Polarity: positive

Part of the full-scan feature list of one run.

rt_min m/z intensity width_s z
3.78 914.494 2.0e4 2 -
3.78 342.263 2.0e4 2 1
3.78 761.585 1.7e4 6 1
3.78 914.695 1.3e4 2 -
3.78 768.235 1.1e4 2 -
3.78 768.070 7.9e3 2 3
3.78 768.568 6.3e3 3 -
3.78 921.881 5.9e3 3 -
3.78 773.160 5.3e3 2 -
3.78 596.378 1.5e4 2 3
3.78 598.031 1.0e4 2 3
3.78 158.961 8.3e3 127 -
3.78 768.579 6.8e3 3 -
3.79 385.147 1.9e4 2 1
3.80 611.057 1.4e4 2 3
3.80 612.708 1.1e4 2 3
3.80 611.716 7.2e3 2 -
3.80 272.936 8.0e3 4 -
3.81 625.732 1.3e4 2 3
3.81 237.002 5.8e3 5 -
3.82 627.381 1.0e4 2 3
3.82 743.432 6.6e3 3 -
3.82 204.174 5.2e3 2 -
3.82 720.451 2.4e4 2 1
3.82 742.432 2.2e4 2 1
3.82 642.051 7.4e3 2 3
3.83 130.966 2.4e4 130 -
3.83 255.945 1.2e4 12 -
3.83 640.404 1.2e4 2 3
3.83 844.251 6.6e3 3 -
3.83 844.460 6.0e3 2 -
3.83 844.052 5.9e3 3 -
3.83 486.302 5.5e3 2 -
3.83 676.799 6.1e3 2 2
3.84 758.567 1.5e4 23 -
3.84 231.907 7.1e3 10 -
3.84 655.083 1.1e4 2 3
3.84 656.732 8.0e3 2 3
3.84 497.306 6.0e3 2 -
3.84 497.055 5.7e3 2 -
3.85 669.756 1.1e4 2 3
3.85 671.411 7.6e3 2 3
3.85 508.065 6.3e3 2 2
3.86 236.999 6.2e3 11 -
3.86 398.761 6.0e3 22 -
3.86 507.074 5.3e3 2 -
3.86 716.457 5.6e4 2 1
3.86 558.361 5.4e4 2 1
3.86 522.343 2.3e4 2 1
3.86 734.960 1.6e4 2 -
3.86 772.421 1.4e4 2 1
3.86 698.445 1.0e4 3 -
3.86 576.616 9.1e3 2 -
3.86 519.068 7.9e3 2 -
3.86 756.731 7.7e3 2 -
3.87 540.352 1.5e4 3 -
3.87 684.433 8.7e3 2 3
3.87 519.319 7.4e3 2 -
3.87 518.084 6.4e3 2 -
3.87 686.080 6.3e3 2 3
3.87 748.447 1.1e4 7 1
3.88 530.079 8.8e3 2 2
3.88 530.327 8.7e3 2 -
3.88 528.838 8.4e3 2 2
3.88 529.090 8.3e3 2 -
3.88 699.108 7.5e3 2 3
3.88 700.754 7.3e3 2 3
3.89 541.337 1.2e4 2 -
3.89 541.086 9.7e3 3 2
3.89 540.096 9.0e3 2 -
3.89 713.784 8.3e3 2 3
3.89 539.844 8.0e3 2 -
3.89 715.768 5.7e3 3 3
3.90 551.102 1.2e4 2 -
3.90 552.342 1.2e4 2 -
3.90 552.090 1.1e4 2 2
3.90 550.853 8.5e3 2 2
3.90 728.449 6.5e3 2 3
3.90 730.445 5.5e3 2 -
3.91 745.117 6.4e3 2 -
3.91 401.152 2.4e4 2 1
3.91 563.100 1.3e4 1 2
3.91 562.109 1.3e4 2 -
3.91 561.860 1.2e4 2 2
3.91 564.336 7.0e3 2 -
3.91 743.130 6.9e3 2 3
3.92 563.351 1.1e4 2 -
3.92 784.581 8.2e3 20 -
3.92 759.571 7.8e3 22 -
3.92 757.816 7.4e3 2 3
3.92 787.599 5.5e3 5 -
3.93 574.354 1.7e4 2 1
3.93 573.117 1.6e4 2 -
3.93 572.864 1.3e4 2 2
3.93 399.769 9.6e3 18 2
3.93 574.606 9.1e3 2 -
3.93 575.591 8.0e3 2 -
3.93 759.794 7.5e3 2 -
3.93 780.545 5.4e3 6 -
3.94 760.582 2.8e4 19 -
3.94 585.360 1.7e4 2 -
3.94 584.123 1.6e4 2 -
3.94 585.109 1.4e4 2 2
3.94 583.870 1.3e4 2 2
3.94 772.480 8.0e3 2 3
3.94 774.134 6.3e3 2 3
3.94 584.627 5.2e3 2 -
3.94 782.564 1.2e4 14 -
3.94 586.608 7.4e3 2 -
3.94 785.590 5.4e3 7 -
3.95 596.367 1.8e4 2 -
3.95 595.129 1.8e4 2 2
3.95 596.117 1.5e4 2 2
3.95 594.880 1.4e4 2 2
3.95 787.160 7.8e3 2 3
3.95 597.360 7.8e3 2 2
3.95 789.144 7.0e3 2 -
3.95 607.371 2.0e4 3 -
3.95 608.614 1.0e4 2 -
3.95 803.476 6.7e3 2 3
3.96 606.136 2.2e4 2 -
3.96 605.889 2.0e4 2 -
3.96 607.126 1.8e4 2 2
3.96 606.635 7.4e3 2 -
3.96 607.877 6.1e3 2 -
3.96 601.879 5.8e3 2 -
3.96 617.142 2.6e4 2 -
3.96 816.845 9.0e3 2 -
3.96 801.840 6.7e3 2 -
3.96 818.837 6.0e3 2 -
3.96 818.168 5.9e3 2 -
3.97 618.383 2.5e4 2 -
3.97 618.129 2.1e4 2 2
3.97 616.889 2.0e4 2 2
3.97 619.622 1.3e4 3 -
3.97 619.371 1.1e4 2 -
3.97 617.641 7.9e3 2 -
3.97 612.880 6.7e3 2 -
3.97 628.151 2.8e4 2 -
3.97 629.391 2.8e4 3 -
3.97 627.896 2.2e4 2 2
3.97 629.136 2.1e4 2 2
3.97 831.518 1.2e4 3 -
3.97 507.118 9.4e3 3 -
3.97 628.653 9.2e3 2 -
3.97 506.918 8.3e3 2 -
3.97 831.852 7.7e3 2 -
3.97 832.835 7.1e3 2 -
3.97 507.315 6.3e3 2 -
3.97 623.641 5.4e3 2 -
3.98 630.633 1.5e4 2 -
3.98 630.379 1.1e4 2 2
3.98 640.892 9.0e3 2 -
3.98 623.889 6.5e3 2 -
3.98 639.156 3.3e4 2 -
3.98 640.394 3.1e4 2 -
3.98 638.904 2.5e4 2 2
3.98 640.142 2.5e4 2 2
3.98 515.922 1.6e4 2 -
3.98 515.720 1.2e4 2 -
3.98 639.658 1.1e4 2 -
3.98 845.856 1.0e4 2 3
3.98 516.126 9.2e3 2 -
3.98 847.510 9.0e3 2 3
3.98 516.712 8.9e3 2 -
3.98 634.897 8.4e3 2 -
3.98 517.120 7.1e3 1 -
3.98 636.136 6.3e3 2 -
3.98 515.135 5.9e3 2 -
3.98 514.730 5.7e3 1 -
3.98 634.647 5.5e3 2 -
3.99 641.636 1.5e4 3 -
3.99 516.916 9.8e3 2 -
3.99 847.837 9.6e3 3 3
3.99 514.936 8.0e3 2 -
3.99 512.515 7.3e3 2 -
3.99 231.907 6.9e3 2 -
3.99 512.313 6.5e3 2 -
3.99 645.649 6.2e3 1 -
3.99 511.526 5.7e3 2 -
3.99 650.161 4.1e4 2 -
3.99 661.173 3.9e4 3 -
3.99 651.399 3.8e4 2 1
3.99 649.910 3.0e4 2 2
3.99 651.152 2.8e4 2 2
3.99 524.724 2.2e4 2 -
3.99 524.527 2.1e4 2 -
3.99 652.645 2.0e4 3 -
3.99 525.718 1.7e4 2 -
3.99 525.521 1.5e4 2 -
3.99 860.536 1.4e4 2 3
3.99 524.929 1.4e4 2 -
3.99 650.662 1.3e4 2 -
3.99 652.897 1.3e4 2 -
3.99 523.534 1.2e4 2 -
3.99 862.182 1.1e4 2 3
3.99 645.902 1.0e4 2 -
3.99 521.318 9.1e3 2 -
3.99 523.937 9.0e3 2 -
3.99 521.121 9.0e3 2 -
3.99 526.709 7.5e3 2 -
3.99 520.533 7.4e3 2 -
3.99 520.131 5.9e3 2 -
3.99 653.880 5.4e3 1 -
3.99 666.636 5.2e3 1 -
4.00 533.533 3.6e4 2 -
4.00 662.154 3.5e4 2 2
4.00 660.920 3.4e4 2 2
4.00 532.542 2.6e4 2 -
4.00 533.733 2.2e4 2 -
4.00 534.328 1.8e4 2 -
4.00 532.341 1.7e4 2 -
4.00 534.727 1.6e4 2 -
4.00 875.875 1.6e4 2 -
4.00 663.905 1.6e4 2 -
4.00 532.742 1.5e4 2 -
4.00 656.909 1.3e4 2 -
4.00 529.922 1.2e4 2 -
4.00 533.932 9.1e3 1 -
4.00 529.335 8.1e3 1 -
4.00 528.934 7.7e3 2 -
4.00 658.149 6.5e3 1 -
4.00 757.500 6.2e3 2 -
4.00 662.406 4.5e4 2 1
4.00 541.145 2.1e4 2 -
4.00 673.915 1.9e4 2 -
4.00 875.209 1.6e4 2 -
4.00 876.861 1.3e4 2 3
4.00 535.513 9.7e3 1 -
4.00 797.001 9.6e3 3 -
4.00 538.143 9.0e3 2 -
4.00 541.750 8.0e3 2 -
4.00 657.896 7.3e3 1 -
4.00 893.524 7.2e3 2 -
4.01 673.416 6.0e4 3 -
4.01 672.174 5.5e4 2 -
4.01 542.337 4.9e4 2 -
4.01 672.428 4.7e4 2 -
4.01 673.161 4.2e4 2 2
4.01 542.134 4.2e4 2 -
4.01 671.928 3.5e4 2 -
4.01 541.347 3.2e4 2 -
4.01 542.538 3.1e4 2 -
4.01 543.332 3.0e4 2 -
4.01 674.660 2.7e4 2 -
4.01 543.131 2.5e4 2 -
4.01 541.548 2.2e4 2 -
4.01 889.886 2.1e4 2 3
4.01 538.937 1.8e4 2 -
4.01 891.540 1.6e4 2 3
4.01 890.896 1.5e4 2 -
4.01 542.740 1.4e4 2 -
4.01 537.939 1.4e4 2 -
4.01 667.916 1.3e4 2 -
4.01 547.537 1.3e4 2 -
4.01 538.729 1.2e4 2 -
4.01 544.327 1.2e4 2 -
4.01 757.357 1.2e4 4 -
4.01 537.741 1.0e4 2 -
4.01 688.647 1.0e4 2 -
4.01 675.893 9.9e3 2 -
4.01 893.191 9.8e3 2 -
4.01 669.152 8.4e3 2 -
4.01 892.536 8.0e3 2 -
4.01 675.643 7.1e3 2 -
4.01 878.853 5.8e3 2 -
4.01 648.391 5.7e3 2 -
4.01 101.949 1.1e4 3 -
4.02 560.940 5.3e4 3 -
4.02 550.940 4.9e4 2 -
4.02 550.153 4.4e4 2 -
4.02 682.932 4.4e4 2 2
4.02 551.344 4.4e4 2 -
4.02 552.135 4.3e4 3 -
4.02 684.170 4.2e4 2 2
4.02 551.934 3.4e4 2 -
4.02 550.355 3.1e4 2 -
4.02 549.951 3.1e4 2 -
4.02 685.667 3.1e4 2 -
4.02 560.353 2.8e4 3 -
4.02 904.560 2.5e4 2 3
4.02 683.683 2.4e4 2 -
4.02 547.735 2.1e4 2 -
4.02 906.209 2.0e4 2 3
4.02 685.912 2.0e4 2 -
4.02 553.123 1.8e4 2 -
4.02 551.546 1.8e4 2 -
4.02 674.406 1.7e4 3 2
4.02 684.924 1.7e4 2 -
4.02 546.744 1.5e4 2 -
4.02 678.919 1.4e4 4 -
4.02 547.939 1.3e4 2 -
4.02 550.552 1.1e4 2 -
4.02 679.174 9.9e3 2 -
4.02 907.864 9.5e3 2 -
4.02 553.318 9.1e3 2 -
4.02 272.933 8.4e3 9 -
4.02 556.117 8.0e3 2 -
4.03 695.175 5.5e4 2 2
4.03 693.937 5.0e4 2 2
4.03 560.743 4.9e4 2 -
4.03 558.757 4.6e4 2 -
4.03 561.141 4.4e4 2 -
4.03 696.670 3.5e4 2 -
4.03 919.236 2.9e4 2 3
4.03 556.543 2.7e4 2 -
4.03 694.690 2.7e4 2 -
4.03 695.929 2.6e4 2 -
4.03 920.886 2.5e4 2 3
4.03 561.343 1.7e4 2 -
4.03 556.746 1.7e4 1 -
4.03 573.529 1.3e4 2 -
4.03 564.927 1.2e4 2 -
4.03 697.902 1.1e4 1 -
4.03 697.173 9.5e3 1 -
4.03 557.320 9.5e3 2 -
4.03 562.323 9.3e3 2 -
4.03 686.896 9.1e3 2 -
4.03 563.926 7.6e3 2 -
4.03 562.725 7.3e3 1 -
4.03 808.580 6.1e3 3 -
4.03 704.941 6.1e4 2 2
4.03 567.965 6.0e4 2 -
4.03 706.182 6.0e4 2 2
4.03 569.948 5.7e4 2 -
4.03 707.672 4.4e4 2 -
4.03 565.346 4.1e4 2 -
4.03 569.157 3.6e4 2 -
4.03 705.698 3.4e4 2 -
4.03 935.564 3.2e4 2 3
4.03 570.530 2.4e4 2 -
4.03 565.551 2.1e4 2 -
4.03 569.327 1.6e4 2 -
4.03 562.125 1.5e4 2 -
4.03 573.729 1.4e4 2 -
4.03 571.130 1.4e4 2 -
4.03 921.893 1.4e4 2 -
4.03 922.875 1.2e4 2 -
4.03 690.178 1.2e4 2 -
4.03 697.654 1.0e4 1 -
4.03 550.742 8.9e3 3 -
4.03 690.900 8.8e3 2 -
4.03 208.943 7.1e3 52 -
4.03 566.728 6.2e3 1 -
4.04 717.941 3.8e4 2 -
4.04 933.913 3.5e4 2 3
4.04 707.926 3.5e4 2 -
4.04 570.730 3.3e4 2 -
4.04 564.353 3.1e4 2 -
4.04 578.952 3.0e4 2 -
4.04 568.161 2.8e4 2 -
4.04 579.331 2.7e4 3 1
4.04 564.559 2.2e4 2 -
4.04 700.936 2.0e4 3 -
4.04 570.929 1.9e4 2 -
4.04 582.334 1.6e4 1 -
4.04 708.179 1.6e4 2 -
4.04 570.329 1.5e4 2 1
4.04 708.910 1.4e4 2 -
4.04 711.691 1.4e4 1 -
4.04 583.332 1.3e4 2 -
4.04 581.535 1.3e4 2 -
4.04 937.220 1.3e4 2 3
4.04 708.661 1.2e4 2 2
4.04 572.731 1.0e4 2 -
4.04 572.530 1.0e4 1 -
4.04 567.127 9.0e3 1 -
4.04 575.530 8.7e3 2 -
4.04 567.324 7.7e3 1 -
4.04 577.958 4.9e4 3 -
4.04 718.681 4.7e4 2 -
4.04 948.585 4.1e4 2 3
4.04 950.238 3.6e4 2 3
4.04 718.928 3.5e4 2 -
4.04 574.147 3.5e4 2 -
4.04 573.159 3.0e4 2 -
4.04 573.362 2.6e4 2 -
4.04 952.220 2.2e4 2 -
4.04 711.936 2.2e4 2 -
4.04 574.931 1.8e4 2 1
4.04 579.134 1.7e4 2 1
4.04 952.555 1.6e4 2 -
4.04 719.665 1.6e4 2 2
4.04 582.532 1.5e4 1 -
4.04 953.865 1.4e4 2 3
4.04 579.932 1.3e4 2 -
4.04 712.916 1.2e4 2 -
4.04 710.162 1.1e4 2 2
4.04 692.419 1.1e4 2 -
4.04 571.525 1.1e4 2 -
4.04 583.531 9.5e3 2 -
4.04 710.409 8.8e3 2 -
4.04 938.861 7.4e3 1 -
4.05 963.259 6.0e4 2 3
4.05 582.957 5.0e4 2 1
4.05 581.969 4.9e4 2 -
4.05 585.776 4.4e4 3 -
4.05 727.703 4.4e4 2 -
4.05 587.760 4.1e4 2 -
4.05 728.946 3.7e4 2 -
